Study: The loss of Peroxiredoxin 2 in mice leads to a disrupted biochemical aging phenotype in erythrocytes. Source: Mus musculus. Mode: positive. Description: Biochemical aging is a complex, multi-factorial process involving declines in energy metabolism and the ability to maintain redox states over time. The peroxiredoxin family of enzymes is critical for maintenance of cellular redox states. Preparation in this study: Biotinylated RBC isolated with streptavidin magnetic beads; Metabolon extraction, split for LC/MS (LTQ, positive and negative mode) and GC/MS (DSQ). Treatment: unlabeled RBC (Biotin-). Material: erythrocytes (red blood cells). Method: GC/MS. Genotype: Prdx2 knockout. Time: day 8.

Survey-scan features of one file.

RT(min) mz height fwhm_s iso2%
14.72 224.3 8.6e4 1 -
14.72 252.2 8.2e4 2 -
14.72 269.3 7.3e4 2 -
14.72 310.8 7.0e4 3 -
14.72 278.4 6.9e4 2 -
14.72 268.6 6.8e4 1 -
14.72 291.2 6.5e4 2 -
14.73 342.2 3.0e5 3 -
14.73 211.2 3.0e5 2 -
14.73 54.2 2.5e5 2 -
14.73 170.1 2.3e5 2 -
14.73 253.2 2.3e5 1 -
14.73 168.1 1.9e5 2 -
14.73 66.1 1.7e5 2 -
14.73 87.3 1.4e5 2 -
14.73 250.0 1.1e5 2 -
14.73 317.2 1.0e5 3 -
14.73 239.1 9.9e4 2 -
14.73 401.5 9.0e4 1 -
14.73 364.7 7.3e4 2 -
14.73 322.2 7.0e4 2 -
14.73 254.7 2.7e5 1 -
14.74 105.9 6.4e4 3 -
14.75 71.3 1.1e5 1 -
14.75 325.9 7.4e4 3 -
14.76 158.8 9.0e4 1 -
14.77 204.8 9.4e4 2 -
14.77 127.5 6.5e4 3 -
14.78 415.1 9.5e4 4 -
14.78 279.9 8.4e4 2 -
14.78 280.2 9.3e4 3 -
14.79 356.3 6.8e4 2 -
14.80 299.2 8.2e4 1 -
14.80 72.4 2.9e5 1 -
14.80 163.1 7.2e4 2 -
14.81 266.7 1.8e5 2 -
14.81 325.2 1.3e5 2 -
14.81 128.8 8.1e4 1 -
14.81 95.5 8.0e4 3 -
14.81 268.1 7.0e4 2 -
14.81 104.7 6.8e4 2 -
14.82 251.1 6.4e4 4 -
14.82 107.2 6.1e4 1 -
14.82 102.9 7.0e4 1 -
14.82 211.2 6.5e4 1 -
14.82 220.4 6.2e4 1 -
14.83 328.0 6.3e4 3 -
14.86 355.8 7.4e4 2 -
14.87 133.3 1.4e5 2 -
14.87 71.5 7.3e4 2 -
14.87 120.5 6.1e4 2 -
14.88 280.3 1.1e5 2 -
14.88 324.2 7.3e4 2 -
14.89 206.0 1.8e5 4 -
14.89 134.7 7.1e4 3 -
14.90 117.0 7.3e4 5 -
14.91 146.6 1.3e5 2 -
14.91 134.1 7.9e4 4 -
14.91 415.1 8.9e4 3 -
14.91 119.1 8.3e4 2 -
14.91 279.1 6.7e4 1 -
14.91 299.1 6.4e4 2 -
14.91 76.0 6.2e4 3 -
14.92 206.3 2.7e5 2 -
14.92 176.4 9.8e4 1 -
14.92 429.5 7.9e4 2 -
14.92 146.0 8.1e4 3 -
14.92 96.8 7.0e4 2 -
14.92 265.3 6.2e4 1 -
14.93 430.1 9.5e4 2 -
14.93 428.8 8.2e4 3 -
14.93 248.9 1.2e5 2 -
14.93 179.2 6.6e4 3 -
14.93 269.1 6.1e4 2 -
14.94 146.5 1.3e5 1 -
14.94 326.4 6.6e4 2 -
14.94 324.7 1.4e5 2 -
14.95 131.0 9.0e4 5 -
14.95 266.4 6.9e4 3 -
14.95 268.2 8.3e4 1 -
14.95 220.6 6.3e4 2 -
14.96 222.3 7.7e4 1 -
14.96 194.1 6.1e4 3 -
14.96 340.4 2.0e5 1 -
14.96 72.3 1.8e5 2 -
14.96 210.1 7.3e4 1 -
14.97 135.1 9.4e4 5 -
14.97 267.1 1.7e5 7 -
14.97 253.2 7.1e4 4 -
14.98 265.0 1.2e5 3 -
14.98 205.2 1.1e5 3 -
14.98 204.0 7.7e4 4 -
14.98 81.1 6.1e4 3 -
14.98 280.2 1.8e5 1 -
14.99 204.7 7.6e4 5 -
15.00 59.1 8.7e4 2 -
15.00 145.0 8.0e4 3 -
15.00 356.2 7.3e4 4 -
15.00 146.4 1.1e5 2 -
15.00 93.0 7.7e4 1 -
15.00 283.1 1.8e5 11 -
15.00 55.1 1.0e5 3 -
15.00 135.4 6.5e4 2 -
15.01 146.0 8.5e4 2 -
15.01 251.0 6.9e4 2 -
15.01 72.4 2.5e5 2 -
15.01 265.2 8.3e4 2 -
15.02 97.3 7.1e4 1 -
15.02 210.1 8.5e4 4 -
15.02 266.3 7.1e4 2 -
15.02 190.4 1.3e5 2 -
15.02 163.1 6.4e4 6 -
15.03 249.1 1.1e5 3 -
15.03 194.1 8.5e4 1 -
15.03 268.2 6.7e4 2 -
15.04 97.1 7.0e4 7 -
15.04 401.1 6.9e4 4 -
15.04 205.3 1.6e5 4 -
15.05 72.0 9.2e4 2 -
15.05 328.0 6.8e4 2 -
15.05 189.2 6.2e4 2 -
15.06 119.0 8.4e4 8 -
15.06 355.1 1.5e5 4 -
15.07 96.7 8.1e4 4 -
15.07 253.1 7.6e4 1 -
15.07 268.3 6.6e4 3 -
15.08 265.1 1.5e5 3 -
15.08 177.0 9.9e4 6 -
15.08 326.1 8.8e4 3 -
15.09 176.1 6.2e4 1 -
15.09 327.3 1.6e5 2 -
15.09 145.8 8.4e4 2 -
15.09 119.2 6.9e4 1 -
15.09 269.1 6.9e4 4 -
15.09 328.0 6.6e4 4 -
15.10 205.5 1.6e5 4 -
15.11 415.1 9.1e4 4 -
15.12 222.0 7.9e4 3 -
15.12 78.0 6.4e4 2 -
15.13 129.2 7.3e4 3 -
15.13 189.3 6.4e4 2 -
15.13 354.9 6.9e4 1 -
15.13 197.2 6.3e4 3 -
15.13 324.0 6.1e4 3 -
15.14 146.8 2.8e5 2 -
15.14 203.5 6.7e4 1 -
15.15 280.3 1.6e5 2 -
15.15 190.5 1.5e5 4 -
15.15 133.2 1.2e5 3 -
15.15 205.3 1.6e5 8 -
15.15 324.6 9.8e4 6 -
15.16 339.5 6.5e4 1 -
15.17 428.8 8.0e4 2 -
15.18 269.2 6.2e4 2 -
15.18 431.2 6.1e4 3 -
15.19 95.7 1.8e5 2 -
15.19 129.1 6.7e4 2 -
15.19 416.1 6.5e4 1 -
15.19 279.9 6.3e4 1 -
15.19 251.1 8.5e4 3 -
15.19 135.0 6.7e4 2 -
15.20 145.3 1.0e5 1 -
15.20 266.2 8.3e4 1 -
15.20 149.1 8.3e4 7 -
15.21 210.1 8.0e4 3 -
15.21 357.1 6.4e4 2 -
15.22 192.2 1.3e5 2 -
15.22 355.9 8.6e4 2 -
15.22 194.1 7.1e4 3 -
15.22 134.1 6.8e4 2 -
15.22 135.1 6.7e4 3 -
15.22 204.1 7.0e4 8 -
15.22 280.3 1.4e5 3 -
15.22 339.9 1.1e5 2 -
15.22 146.2 8.8e4 2 -
15.23 193.1 2.6e5 2 -
15.23 328.1 6.3e4 2 -
15.23 325.9 7.5e4 3 -
15.23 71.2 6.2e4 2 -
15.24 269.1 7.5e4 2 -
15.24 146.7 2.6e5 2 -
15.24 340.8 2.1e5 1 -
15.24 132.2 7.2e4 2 -
15.24 67.3 6.4e4 1 -
15.25 119.1 9.3e4 1 -
15.25 57.2 7.2e4 1 -
15.25 295.1 6.8e4 6 -
15.25 78.0 6.2e4 2 -
15.25 192.0 7.3e4 4 -
15.26 192.5 9.7e4 2 -
15.26 145.3 8.4e4 2 -
15.26 219.2 7.0e4 2 -
15.26 205.0 1.9e5 2 -
15.26 69.1 7.6e4 1 -
15.27 342.1 2.0e5 6 -
15.27 190.1 7.6e4 1 -
15.28 326.4 9.4e4 2 -
15.28 177.3 7.9e4 2 -
15.28 203.2 7.7e4 1 -
15.28 129.1 7.4e4 2 -
15.29 205.4 1.6e5 2 -
15.29 163.1 9.4e4 2 -
15.29 340.4 1.7e5 2 -
15.29 299.3 7.7e4 1 -
15.30 96.7 8.1e4 2 -
15.31 324.8 1.2e5 2 -
15.31 135.2 1.1e5 1 -
15.31 190.0 6.3e4 2 -
15.31 356.1 8.0e4 3 -
15.31 251.1 7.7e4 2 -
15.32 72.1 1.4e5 1 -
15.32 55.1 1.0e5 2 -
15.33 145.6 9.0e4 1 -
15.33 239.0 6.1e4 3 -
15.34 268.2 8.2e4 3 -
15.34 119.2 7.9e4 2 -
15.34 326.0 7.5e4 6 -
15.34 431.1 7.1e4 2 -
15.35 134.9 8.2e4 4 -
15.35 414.8 7.2e4 3 -
15.35 146.7 2.6e5 2 -
15.35 204.8 7.9e4 3 -
15.35 149.1 7.3e4 2 -
15.36 163.0 6.5e4 2 -
15.36 210.2 6.9e4 4 -
15.36 129.1 6.5e4 4 -
15.37 205.1 1.7e5 4 -
15.38 221.1 1.7e5 3 -
15.38 248.9 1.0e5 2 -
15.38 204.7 7.7e4 1 -
15.38 280.3 1.6e5 1 -
15.38 430.1 7.9e4 2 -
15.38 222.3 6.7e4 6 -
15.38 194.3 6.5e4 1 -
15.39 354.5 9.5e4 2 -
15.39 95.5 9.2e4 3 -
15.40 428.7 7.4e4 3 -
15.40 415.1 8.8e4 1 -
15.40 57.2 8.7e4 1 -
15.40 210.1 8.0e4 2 -
15.40 132.2 6.1e4 3 -
15.41 279.2 6.6e4 3 -
15.41 328.9 6.1e4 2 -
15.41 72.3 1.7e5 5 -
15.41 204.1 1.1e5 1 -
15.42 118.7 8.6e4 2 -
15.42 59.1 7.7e4 2 -
15.42 190.1 7.0e4 2 -
15.43 356.2 8.9e4 3 -
15.43 299.2 7.9e4 3 -
15.43 192.2 1.3e5 5 -
15.43 415.1 8.3e4 2 -
15.43 204.6 7.2e4 3 -
15.44 220.8 1.3e5 4 -
15.44 131.0 8.4e4 4 -
15.44 146.1 8.9e4 5 -
15.44 135.1 8.5e4 6 -
15.44 134.1 7.1e4 2 -
15.44 401.1 6.5e4 5 -
15.44 279.5 7.1e4 3 -
15.44 117.1 6.8e4 2 -
15.45 313.1 7.8e4 2 -
15.46 190.6 1.9e5 2 -
15.46 268.3 6.9e4 3 -
15.46 194.5 6.5e4 3 -
15.46 204.1 6.6e4 6 -
15.46 117.1 9.1e4 3 -
15.46 177.0 8.8e4 2 -
15.47 205.0 7.3e4 2 -
15.47 343.6 6.2e4 1 -
15.48 206.2 3.0e5 13 -
15.48 176.3 6.7e4 1 -
15.48 279.1 7.6e4 2 -
15.48 95.3 6.3e4 2 -
15.49 72.2 1.6e5 3 -
15.49 340.5 9.0e4 3 -
15.49 78.1 8.2e4 2 -
15.50 266.3 6.7e4 2 -
15.50 431.2 7.2e4 2 -
15.51 343.1 1.3e5 5 -
15.51 269.0 6.6e4 2 -
15.51 415.2 1.0e5 2 -
15.51 210.2 9.8e4 1 -
15.51 326.1 8.2e4 4 -
15.51 402.1 7.2e4 1 -
15.51 205.2 1.5e5 4 -
15.51 145.8 7.0e4 3 -
15.52 129.1 6.2e4 2 -
15.52 339.4 6.3e4 5 -
15.53 329.1 6.1e4 1 -
15.53 414.9 9.2e4 2 -
15.53 253.2 6.5e4 1 -
15.53 146.5 1.4e5 2 -
15.53 149.1 8.4e4 5 -
15.53 134.7 6.5e4 3 -
15.54 205.8 1.5e5 3 -
15.54 279.4 9.5e4 5 -
15.54 268.2 6.3e4 2 -
15.54 210.1 9.3e4 2 -
15.55 266.0 6.1e4 1 -
15.55 76.3 6.5e4 1 -
15.56 250.9 1.2e5 3 -
15.56 146.7 9.5e4 1 -
15.56 401.0 7.4e4 4 -
15.56 77.1 1.0e5 5 -
15.56 265.1 1.3e5 4 -
15.56 162.1 6.2e4 2 -
15.57 132.2 1.0e5 4 -
15.57 131.1 7.4e4 5 -
15.57 163.0 7.3e4 2 -
15.57 223.1 6.2e4 4 -
15.58 178.4 7.2e4 2 -
15.58 95.2 7.1e4 1 -
15.58 145.2 6.3e4 3 -
15.58 72.3 2.0e5 1 -
15.58 55.1 8.2e4 2 -
15.59 278.7 6.2e4 4 -
15.60 190.2 8.4e4 2 -
15.60 266.2 6.5e4 5 -
15.61 415.5 6.6e4 2 -
15.61 339.5 7.3e4 3 -
15.61 97.1 6.9e4 2 -
15.61 284.2 6.6e4 3 -
15.63 339.9 8.2e4 2 -
15.63 197.1 6.1e4 3 -
15.63 132.9 2.1e5 2 -
15.63 430.1 8.1e4 3 -
15.63 131.9 6.8e4 2 -
15.63 251.1 6.8e4 1 -
15.63 340.6 2.4e5 1 -
15.63 428.9 1.5e5 6 -
15.63 135.2 9.2e4 1 -
15.63 134.0 8.0e4 2 -
15.63 146.0 7.3e4 3 -
15.64 269.0 6.9e4 4 -
15.64 117.1 6.3e4 2 -
15.65 149.1 1.0e5 2 -
15.65 194.1 6.4e4 1 -
15.65 66.1 6.1e4 2 -
15.65 76.9 9.6e4 1 -
15.65 69.1 7.3e4 2 -
15.65 251.0 7.1e4 8 -
15.66 205.0 1.4e5 8 -
15.66 328.0 7.9e4 3 -
15.66 356.2 7.6e4 2 -
15.66 87.1 6.9e4 2 -
15.67 95.3 7.4e4 2 -
15.67 145.4 6.9e4 2 -
15.67 118.5 6.7e4 2 -
15.67 146.4 1.1e5 2 -
15.67 340.0 8.8e4 1 -
15.68 415.9 1.1e5 2 -
15.68 266.3 7.1e4 3 -
15.68 204.0 7.1e4 5 -
15.68 77.1 8.0e4 2 -
15.68 192.1 1.2e5 3 -
15.68 203.2 7.0e4 2 -
15.69 205.7 1.8e5 8 -
15.69 163.2 6.5e4 4 -
15.69 218.8 6.3e4 2 -
15.69 190.4 8.0e4 5 -
15.70 268.1 9.4e4 2 -
15.70 81.2 7.9e4 1 -
15.70 194.2 7.7e4 1 -
15.70 131.1 6.6e4 1 -
15.70 204.9 1.3e5 2 -
15.70 340.3 1.2e5 1 -
15.71 118.9 8.2e4 4 -
15.71 134.9 6.3e4 5 -
15.72 146.4 1.4e5 1 -
15.72 222.2 6.6e4 1 -
15.72 237.0 6.5e4 2 -
15.72 119.2 7.3e4 4 -
15.72 117.1 6.6e4 10 -
15.73 133.2 1.8e5 7 -
15.73 430.0 9.0e4 6 -
15.73 253.1 7.2e4 1 -
15.74 339.5 6.4e4 2 -
15.74 190.7 2.4e5 1 -
15.74 205.3 1.5e5 2 -
15.74 96.8 1.1e5 1 -
15.74 132.0 6.1e4 6 -
15.75 192.3 8.8e4 3 -
15.75 295.3 6.4e4 1 -
15.75 204.5 8.4e4 1 -
15.75 131.2 7.6e4 5 -
15.75 283.1 1.9e5 9 -
15.75 55.1 6.9e4 5 -
15.76 355.1 1.7e5 2 -
15.76 295.1 9.0e4 2 28
15.76 223.2 7.1e4 2 -
15.76 280.6 2.1e5 3 -
15.76 81.2 6.1e4 2 -
15.77 133.0 2.3e5 15 -
15.77 327.1 1.6e5 1 -
15.77 343.1 1.3e5 2 -
15.77 326.1 1.1e5 3 -
15.77 203.2 6.3e4 2 -
15.78 194.8 6.9e4 2 -
15.78 219.2 6.1e4 4 -
